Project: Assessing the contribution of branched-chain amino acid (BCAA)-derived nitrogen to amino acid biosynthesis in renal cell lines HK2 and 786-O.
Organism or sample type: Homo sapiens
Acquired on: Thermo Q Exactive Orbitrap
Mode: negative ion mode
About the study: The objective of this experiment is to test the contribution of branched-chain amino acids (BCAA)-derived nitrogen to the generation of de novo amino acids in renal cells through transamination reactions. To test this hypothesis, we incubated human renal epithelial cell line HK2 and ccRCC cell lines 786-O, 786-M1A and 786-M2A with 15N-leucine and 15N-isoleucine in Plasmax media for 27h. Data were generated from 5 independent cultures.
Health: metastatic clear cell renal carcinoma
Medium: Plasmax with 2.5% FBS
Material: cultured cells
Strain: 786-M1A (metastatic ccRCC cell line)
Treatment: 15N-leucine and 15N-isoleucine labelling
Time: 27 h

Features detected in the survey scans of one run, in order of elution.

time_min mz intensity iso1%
7.00 195.975 1.2e5 -
7.00 126.903 8.8e4 -
7.00 118.899 8.2e4 -
7.00 89.969 6.8e4 -
7.00 301.982 5.1e4 -
7.02 87.008 2.5e5 -
7.02 140.975 1.4e5 -
7.02 178.054 1.2e5 -
7.02 248.979 6.6e4 -
7.04 101.060 7.4e5 -
7.04 117.019 5.3e5 -
7.04 112.985 2.8e5 -
7.04 346.890 1.7e5 -
7.04 142.050 1.6e5 -
7.04 131.034 1.4e5 -
7.04 204.040 7.9e4 -
7.04 286.879 6.5e4 -
7.04 99.008 5.4e4 -
7.07 183.081 2.8e5 -
7.07 116.035 1.6e5 -
7.07 108.902 1.2e5 -
7.07 103.040 1.0e5 -
7.07 102.019 9.3e4 -
7.07 78.959 8.6e4 -
7.09 319.005 5.0e5 13
7.09 254.032 2.8e5 -
7.09 232.050 2.6e5 -
7.09 234.047 2.0e5 -
7.09 88.004 1.8e5 -
7.09 256.030 1.7e5 -
7.09 111.015 1.3e5 -
7.09 487.012 1.3e5 -
7.09 393.155 7.2e4 -
7.09 152.886 6.2e4 -
7.11 283.029 8.1e5 6
7.11 469.002 6.2e5 29
7.11 157.036 5.1e5 -
7.11 361.006 4.6e5 9
7.11 154.947 4.2e5 -
7.11 390.028 3.7e5 -
7.11 392.021 3.5e5 -
7.11 216.042 3.4e5 -
7.11 269.058 2.8e5 -
7.11 345.010 2.8e5 -
7.11 245.042 2.7e5 10
7.11 371.946 1.9e5 -
7.11 468.006 1.8e5 -
7.11 130.050 1.6e5 -
7.11 318.009 1.5e5 -
7.11 365.887 1.5e5 -
7.11 218.039 1.4e5 -
7.11 373.944 1.2e5 -
7.11 360.010 1.1e5 -
7.11 365.046 1.1e5 -
7.11 119.947 1.0e5 -
7.11 145.050 1.0e5 -
7.11 139.984 9.3e4 -
7.11 369.949 9.3e4 -
7.11 160.841 8.6e4 -
7.11 377.147 8.5e4 -
7.11 163.024 8.2e4 -
7.11 367.885 7.8e4 -
7.11 376.117 7.5e4 -
7.11 545.821 7.5e4 -
7.11 270.055 7.1e4 -
7.11 487.864 7.0e4 -
7.11 138.875 6.7e4 -
7.11 431.902 6.6e4 -
7.11 395.152 6.6e4 -
7.11 226.108 6.5e4 -
7.11 427.907 6.4e4 -
7.11 268.062 6.2e4 -
7.11 112.999 6.1e4 -
7.11 173.081 6.1e4 -
7.11 292.006 5.9e4 -
7.11 489.860 5.8e4 -
7.13 244.058 6.6e5 -
7.13 212.928 5.2e5 -
7.13 268.901 4.7e5 -
7.13 179.055 2.9e5 -
7.13 313.047 2.7e5 -
7.13 290.905 2.3e5 -
7.13 270.898 1.5e5 -
7.13 193.013 1.4e5 -
7.13 290.059 1.3e5 -
7.13 328.167 1.2e5 -
7.13 347.007 9.3e4 -
7.13 269.900 9.3e4 -
7.13 346.006 7.3e4 -
7.15 101.024 6.2e5 -
7.15 130.957 5.0e5 -
7.15 114.056 5.0e5 -
7.15 273.100 4.9e5 12
7.15 575.110 3.4e5 47
7.15 283.263 3.4e5 -
7.15 129.055 2.7e5 -
7.15 329.152 2.6e5 24
7.15 143.034 8.7e4 -
7.15 223.108 6.9e4 -
7.15 473.095 6.3e4 -
